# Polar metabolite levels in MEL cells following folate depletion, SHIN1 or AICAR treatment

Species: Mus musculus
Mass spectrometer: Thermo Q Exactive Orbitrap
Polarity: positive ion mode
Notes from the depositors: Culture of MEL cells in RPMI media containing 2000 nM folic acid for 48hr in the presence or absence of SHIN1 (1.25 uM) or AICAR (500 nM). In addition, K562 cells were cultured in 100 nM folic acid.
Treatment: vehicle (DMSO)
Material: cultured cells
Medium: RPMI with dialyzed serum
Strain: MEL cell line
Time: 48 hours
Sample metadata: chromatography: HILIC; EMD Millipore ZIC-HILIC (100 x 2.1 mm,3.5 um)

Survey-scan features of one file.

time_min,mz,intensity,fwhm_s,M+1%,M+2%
2.88,162.088,9.5e5,9,-,-
2.88,125.082,9.3e5,13,-,-
2.88,136.087,6.8e5,13,-,-
2.88,73.076,6.2e5,10,-,-
2.88,166.098,5.1e5,16,-,-
2.91,176.106,9.8e5,7,-,-
2.91,179.093,9.6e5,10,-,-
2.91,135.079,7.8e5,7,-,-
2.91,166.109,6.4e5,9,-,-
2.91,235.108,5.0e5,14,-,-
2.91,202.108,4.4e5,16,-,-
2.93,266.104,2.6e6,7,-,-
2.93,179.043,1.1e6,14,-,-
2.93,154.050,1.0e6,24,-,-
2.93,199.079,9.8e5,14,-,-
2.93,351.121,6.7e5,10,-,-
2.93,285.089,6.1e5,7,-,-
2.93,265.108,5.6e5,7,-,-
2.93,138.066,5.0e5,13,-,-
2.93,316.084,4.9e5,8,-,-
2.93,310.113,4.1e5,20,-,-
2.93,196.120,3.9e5,6,-,-
2.93,181.109,3.8e5,7,-,-
2.95,214.099,2.8e6,17,-,-
2.95,182.093,2.4e6,20,-,-
2.95,153.114,2.4e6,6,-,-
2.95,248.077,2.3e6,24,18,-
2.95,107.024,2.3e6,11,-,-
2.95,110.071,2.1e6,7,-,-
2.95,97.076,2.1e6,6,-,-
2.95,140.082,2.0e6,13,-,-
2.95,122.071,2.0e6,11,-,-
2.95,111.092,1.9e6,11,-,-
2.95,151.098,1.7e6,9,-,-
2.95,149.082,1.7e6,7,-,-
2.95,137.082,1.5e6,13,-,-
2.95,123.079,1.5e6,4,-,-
2.95,163.098,1.4e6,10,-,-
2.95,352.105,1.3e6,9,-,-
2.95,99.055,1.3e6,6,-,-
2.95,142.098,1.2e6,6,-,-
2.95,158.058,1.2e6,14,-,-
2.95,165.114,1.2e6,10,-,-
2.95,244.043,1.1e6,16,-,-
2.95,148.051,1.1e6,13,-,-
2.95,246.061,9.9e5,23,-,-
2.95,158.045,8.6e5,21,-,-
2.95,138.103,7.3e5,9,-,-
2.95,178.109,6.7e5,10,-,-
2.95,74.060,6.6e5,26,-,-
2.95,128.082,6.3e5,9,-,-
2.95,139.098,6.0e5,10,-,-
2.95,109.076,5.9e5,14,-,-
2.95,329.098,5.3e5,23,-,-
2.95,437.122,5.3e5,9,15,-
2.95,227.067,4.6e5,34,-,-
2.95,692.559,3.9e5,20,-,-
2.95,84.045,3.1e5,7,-,-
2.98,110.035,2.4e6,10,-,-
2.98,157.055,9.2e5,11,-,-
2.98,348.140,3.5e5,23,-,-
2.98,371.089,3.0e5,10,-,-
2.98,351.108,3.0e5,6,-,-
3.00,166.061,1.7e6,11,-,-
3.00,217.071,5.6e5,21,-,-
3.00,267.108,5.1e5,10,-,-
3.00,288.135,3.5e5,16,-,-
3.00,238.092,3.5e5,17,-,-
3.00,347.120,3.4e5,10,-,-
3.02,204.051,2.8e6,13,-,-
3.02,171.040,2.2e6,13,-,-
3.02,273.108,2.2e6,26,-,-
3.02,153.030,1.9e6,13,-,-
3.02,224.067,1.8e6,27,-,-
3.02,237.048,1.4e6,23,-,-
3.02,214.119,1.2e6,30,-,-
3.02,235.093,1.2e6,30,-,-
3.02,118.050,1.2e6,21,-,-
3.02,168.077,8.6e5,24,-,-
3.02,252.108,8.5e5,14,-,-
3.02,239.088,7.8e5,14,-,-
3.02,207.038,7.4e5,16,-,-
3.02,233.077,6.3e5,24,-,-
3.02,128.046,6.2e5,10,-,-
3.02,434.110,5.5e5,11,-,-
3.02,126.066,5.4e5,14,-,-
3.02,273.119,5.2e5,10,-,-
3.02,286.104,5.2e5,27,-,-
3.02,203.103,4.9e5,49,-,-
3.02,202.083,4.8e5,19,-,-
3.02,213.099,4.7e5,40,-,-
3.02,214.091,4.6e5,34,-,-
3.02,136.062,3.8e5,11,-,-
3.02,147.067,3.7e5,9,-,-
3.02,756.554,3.5e5,9,-,-
3.02,260.124,3.0e5,6,-,-
3.05,143.082,1.8e6,30,-,-
3.05,239.139,1.3e6,49,-,-
3.05,242.064,1.1e6,19,-,-
3.05,231.061,9.8e5,20,-,-
3.05,161.045,9.0e5,21,-,-
3.05,503.132,9.0e5,6,8,-
3.05,454.136,8.7e5,7,-,-
3.05,226.046,7.3e5,17,-,-
3.05,190.017,6.8e5,14,-,-
3.05,276.072,6.1e5,23,-,-
3.05,238.083,6.0e5,27,-,-
3.05,168.066,5.9e5,16,-,-
3.05,285.108,5.8e5,28,-,-
3.05,440.110,5.8e5,7,-,-
3.05,460.087,5.4e5,7,-,-
3.05,335.109,4.6e5,30,-,-
3.05,362.072,4.0e5,19,-,-
3.05,577.133,4.0e5,6,-,-
3.05,502.136,4.0e5,4,-,-
3.05,783.573,3.8e5,10,-,-
3.05,459.035,3.8e5,9,-,-
3.05,203.067,3.6e5,7,-,-
3.05,468.116,3.3e5,14,-,-
3.05,314.181,3.3e5,7,-,-
3.05,372.040,3.2e5,11,-,-
3.05,173.132,3.2e5,9,-,-
3.05,253.082,3.1e5,9,-,-
3.07,180.077,2.5e6,16,11,-
3.07,201.051,1.5e6,26,-,-
3.07,274.104,1.1e6,7,-,-
3.07,318.080,1.1e6,27,-,-
3.07,288.071,8.8e5,29,-,-
3.07,109.040,6.6e5,16,-,-
3.07,167.045,4.2e5,19,-,-
3.07,730.575,4.2e5,19,-,-
3.07,128.107,4.1e5,29,-,-
3.07,226.180,3.5e5,9,-,-
3.07,388.087,3.2e5,17,-,-
3.07,347.109,3.1e5,14,-,-
3.07,187.054,2.9e5,9,-,-
3.08,443.061,2.2e6,9,15,3
3.08,289.056,1.7e6,17,-,-
3.08,263.076,1.3e6,23,-,-
3.08,509.130,9.0e5,9,-,-
3.08,327.054,8.7e5,13,-,-
3.08,406.028,6.4e5,10,-,-
3.08,442.064,6.0e5,7,-,-
3.08,311.109,5.9e5,10,-,-
3.08,542.080,5.7e5,7,15,-
3.08,391.085,3.9e5,26,-,-
3.10,170.056,1.1e6,13,-,-
3.10,229.032,9.0e5,10,-,-
3.10,415.116,7.8e5,11,-,-
3.10,229.046,7.3e5,20,-,-
3.10,527.153,7.3e5,8,-,-
3.10,232.093,5.5e5,40,-,-
3.10,304.114,4.9e5,16,-,-
3.10,192.070,4.6e5,14,-,-
3.10,245.066,4.4e5,10,-,-
3.10,183.113,3.8e5,14,-,-
3.10,541.083,3.6e5,7,-,-
3.10,127.039,3.5e5,6,-,-
3.10,244.101,3.4e5,13,-,-
3.10,465.043,3.3e5,9,-,-
3.10,810.600,3.3e5,17,-,-
3.10,524.142,3.3e5,6,15,-
3.10,226.119,3.1e5,10,-,-
3.10,466.137,6.8e5,7,-,-
3.10,452.121,6.5e5,4,-,-
3.12,115.050,1.0e6,21,-,-
3.12,233.066,5.2e5,14,-,-
3.12,292.066,4.2e5,13,-,-
3.12,116.071,4.2e5,32,-,-
3.12,340.124,3.9e5,14,-,-
3.12,324.129,3.7e5,9,-,-
3.12,174.040,2.9e5,11,-,-
3.12,290.059,2.9e5,4,-,-
3.14,167.093,1.0e6,29,-,-
3.14,295.114,7.8e5,18,-,-
3.14,230.114,7.8e5,34,-,-
3.14,367.135,7.7e5,14,-,-
3.14,142.050,7.6e5,60,-,-
3.14,191.093,6.8e5,16,-,-
3.14,265.103,5.9e5,9,-,-
3.14,612.158,4.2e5,9,-,-
3.14,227.084,3.9e5,10,-,-
3.14,498.146,3.7e5,9,-,-
3.14,160.024,3.1e5,7,-,-
3.14,274.093,3.0e5,7,-,-
3.15,540.138,1.7e6,9,24,-
3.15,386.129,5.7e5,13,-,-
3.15,539.141,3.8e5,10,-,-
3.17,264.108,2.7e6,20,-,-
3.17,202.071,2.4e6,29,-,-
3.17,272.124,2.0e6,14,14,-
3.17,259.093,1.9e6,24,-,-
3.17,91.058,1.6e6,13,-,-
3.17,277.119,1.5e6,13,14,-
3.17,187.108,1.5e6,16,-,-
3.17,405.119,1.3e6,8,-,-
3.17,223.069,1.2e6,14,-,-
3.17,299.087,1.2e6,23,-,-
3.17,264.072,9.8e5,15,-,-
3.17,291.119,9.5e5,29,5,-
3.17,346.077,8.7e5,15,21,-
3.17,248.113,7.7e5,29,-,-
3.17,426.125,7.1e5,14,-,-
3.17,368.119,6.9e5,19,-,-
3.17,129.066,5.3e5,43,-,-
3.17,428.098,5.2e5,7,-,-
3.17,235.081,4.8e5,13,-,-
3.17,226.155,4.4e5,16,-,-
3.17,88.039,4.4e5,20,-,-
3.17,334.094,4.3e5,7,-,-
3.17,309.129,3.8e5,14,-,-
3.17,255.098,3.5e5,4,-,-
3.17,256.129,3.3e5,16,-,-
3.17,431.080,3.3e5,9,-,-
3.17,354.148,3.2e5,6,-,-
3.17,338.109,2.9e5,6,-,-
3.17,424.090,2.9e5,20,-,-
3.19,245.113,2.2e6,17,-,-
3.19,200.056,1.5e6,26,-,-
3.19,144.982,1.3e6,17,-,-
3.19,204.087,1.2e6,29,-,-
3.19,200.072,1.0e6,13,-,-
3.19,97.040,9.6e5,10,-,-
3.19,144.066,8.9e5,39,-,-
3.19,193.084,7.4e5,14,-,-
3.19,142.621,6.4e5,20,-,-
3.19,146.981,5.6e5,16,-,-
3.19,286.091,4.9e5,27,-,-
3.19,334.125,4.8e5,13,-,-
3.19,232.101,4.6e5,19,-,-
3.19,284.124,4.4e5,21,-,-
3.19,84.044,4.3e5,13,-,-
3.19,304.066,4.0e5,14,-,-
3.19,124.040,4.0e5,14,-,-
3.19,72.044,3.7e5,11,-,-
3.19,303.082,3.6e5,39,-,-
3.19,322.077,3.0e5,21,-,-
3.19,596.147,3.0e5,6,-,-
3.20,510.090,6.0e5,9,13,-
3.20,509.094,4.0e5,6,-,-
3.22,170.093,2.6e6,16,-,-
3.22,130.050,1.5e6,20,-,-
3.22,114.055,1.0e6,16,-,-
3.22,419.147,7.5e5,7,8,-
3.22,188.092,5.1e5,19,-,-
3.22,227.103,5.0e5,21,-,-
3.22,282.109,4.8e5,19,-,-
3.22,325.124,4.0e5,10,-,-
3.22,374.120,3.9e5,20,-,-
3.22,246.125,3.9e5,10,-,-
3.22,350.109,3.8e5,17,-,-
3.22,815.636,3.5e5,16,-,-
3.22,297.108,3.5e5,13,-,-
3.22,281.125,2.9e5,7,-,-
3.22,494.130,8.5e5,8,-,-
3.22,272.040,5.1e5,16,-,-
3.22,405.132,5.0e5,10,-,-
3.22,318.135,4.8e5,9,-,-
3.24,214.069,2.1e6,11,-,-
3.24,495.127,1.8e6,8,22,-
3.24,390.156,1.4e6,8,-,-
3.24,261.061,1.3e6,13,-,-
3.24,198.076,1.1e6,17,-,-
3.24,400.153,1.1e6,9,-,-
3.24,217.087,8.9e5,10,-,-
3.24,216.087,8.8e5,27,-,-
3.24,355.064,8.2e5,13,-,-
3.24,199.108,7.5e5,21,-,-
3.24,340.132,6.9e5,6,8,-
3.24,339.140,5.5e5,11,-,-
3.24,374.038,4.9e5,10,-,-
3.24,146.081,4.8e5,14,-,-
3.24,148.097,4.6e5,13,-,-
3.24,318.042,4.6e5,11,-,-
3.24,302.135,4.2e5,31,-,-
3.24,449.158,3.6e5,4,-,-
3.24,399.156,3.5e5,7,-,-
3.24,812.673,3.4e5,6,-,-
3.24,511.159,4.1e5,9,15,-
3.26,86.097,2.8e6,10,-,-
3.26,126.103,2.7e6,6,-,-
3.26,153.114,1.3e6,6,-,-
3.26,110.071,8.8e5,4,-,-
3.26,166.098,4.5e5,7,-,-
3.26,192.157,4.3e5,9,-,-
3.26,74.060,3.9e5,9,-,-
3.26,236.113,3.4e5,13,-,-
3.29,386.138,1.9e6,9,17,-
3.29,295.064,1.5e6,13,-,-
3.29,391.104,1.4e6,10,-,-
3.29,236.077,9.9e5,20,-,-
3.29,484.148,9.2e5,7,9,-
3.29,104.107,6.6e5,7,-,-
3.29,364.105,6.4e5,12,-,-
3.29,469.184,6.4e5,6,-,-
3.29,161.092,5.5e5,17,-,-
3.29,312.137,5.5e5,6,-,-
3.29,601.102,5.1e5,17,-,-
3.29,556.169,3.9e5,6,-,-
3.29,541.206,3.9e5,6,-,-
3.29,414.082,3.9e5,11,-,-
3.29,411.161,3.8e5,9,-,-
3.29,418.163,3.2e5,10,-,-
3.29,378.121,3.1e5,14,-,-
3.29,200.092,3.0e5,6,-,-
3.29,401.100,3.0e5,13,-,-
3.29,483.151,3.0e5,7,-,-
3.29,454.099,2.7e6,7,22,-
3.29,384.158,1.8e6,10,25,-
3.29,453.103,1.5e6,6,-,-
3.29,385.141,5.7e5,8,-,-
3.29,347.126,3.3e5,10,-,-
3.31,278.104,2.2e6,7,10,-
3.31,299.105,1.1e6,7,6,-
3.31,398.147,1.1e6,7,18,-
3.31,306.082,7.9e5,16,27,-
3.31,408.114,7.5e5,21,8,-
3.31,359.126,6.3e5,13,9,-
3.31,226.119,4.6e5,17,-,-
3.31,175.072,4.5e5,20,-,-
3.31,486.089,4.5e5,9,-,-
3.31,318.100,4.3e5,10,-,-
3.31,383.161,4.0e5,9,-,-
3.31,190.091,3.6e5,11,-,-
3.31,341.108,3.4e5,10,-,-
3.31,507.168,3.4e5,9,-,-
3.31,247.109,3.1e5,9,-,-
3.31,374.092,3.1e5,6,-,-
3.32,372.107,5.7e5,7,-,-
3.32,343.114,3.8e5,20,-,-
3.33,208.082,2.5e6,21,-,-
3.33,188.069,7.8e5,11,-,-
3.33,226.092,7.1e5,21,-,-
3.33,243.061,7.0e5,29,-,-
3.33,279.135,6.5e5,16,-,-
3.33,470.132,5.3e5,9,-,-
3.33,499.183,4.8e5,8,-,-
3.33,196.108,4.1e5,20,-,-
3.33,131.034,3.2e5,17,-,-
3.34,500.179,2.0e6,10,15,10
3.34,381.119,1.3e6,16,-,-
3.34,508.164,7.7e5,8,12,-
3.34,508.077,3.9e5,10,-,-
3.36,428.157,2.7e6,9,19,9
3.36,137.035,2.4e6,13,-,-
3.36,200.103,1.7e6,21,-,-
3.36,344.114,1.3e6,10,-,-
3.36,194.084,9.1e5,21,-,-
3.36,287.099,8.3e5,14,-,-
3.36,339.109,7.1e5,10,-,-
3.36,427.161,7.0e5,10,-,-
3.36,387.071,6.6e5,14,-,-
3.36,350.038,4.9e5,13,-,-
3.36,272.088,4.4e5,14,-,-
3.36,261.072,4.2e5,17,-,-
3.36,532.132,3.5e5,9,-,-
3.36,233.114,3.4e5,20,-,-
3.36,432.104,3.4e5,13,-,-
3.36,253.129,3.4e5,10,-,-
3.36,542.153,3.0e5,7,-,-
3.36,233.077,2.9e5,7,-,-
3.38,588.139,1.6e6,14,29,-
3.38,209.053,1.5e6,14,-,-
3.38,587.142,1.1e6,16,-,-
3.38,206.103,6.5e5,23,-,-
3.38,273.060,6.1e5,10,-,-
3.38,145.061,3.3e5,7,-,-
3.38,182.093,2.9e5,9,-,-
3.39,452.121,3.4e5,4,-,-
3.41,153.114,2.2e6,10,-,-
3.41,119.082,1.9e6,4,-,-
3.41,149.082,1.4e6,9,-,-
3.41,97.076,1.0e6,4,-,-
3.41,142.098,8.3e5,9,-,-
3.41,340.124,8.1e5,16,-,-
3.41,138.103,7.8e5,11,-,-
3.41,428.107,7.7e5,14,-,-
3.41,125.082,7.5e5,10,-,-
3.41,169.109,6.5e5,10,-,-
3.41,185.083,5.6e5,10,-,-
3.41,289.122,5.5e5,11,-,-
3.41,138.066,4.4e5,6,-,-
3.41,221.077,4.2e5,17,-,-
3.41,237.023,4.1e5,10,-,-
3.41,254.038,4.1e5,16,-,-
3.41,155.090,3.2e5,9,-,-
3.41,293.103,5.3e5,11,-,-
3.41,540.155,3.1e5,13,-,-
3.41,495.163,3.0e5,11,-,-
3.43,122.071,1.9e6,11,-,-
3.43,290.093,1.8e6,13,-,-
3.43,110.071,1.5e6,9,-,-
3.43,137.082,1.4e6,14,-,-
3.43,167.093,9.4e5,10,-,-
3.43,178.109,7.4e5,10,-,-
3.43,139.098,6.2e5,13,-,-
3.43,155.093,5.8e5,7,-,-
3.43,352.122,5.0e5,16,-,-
3.43,166.098,4.7e5,11,-,-
3.43,332.084,4.2e5,15,-,-
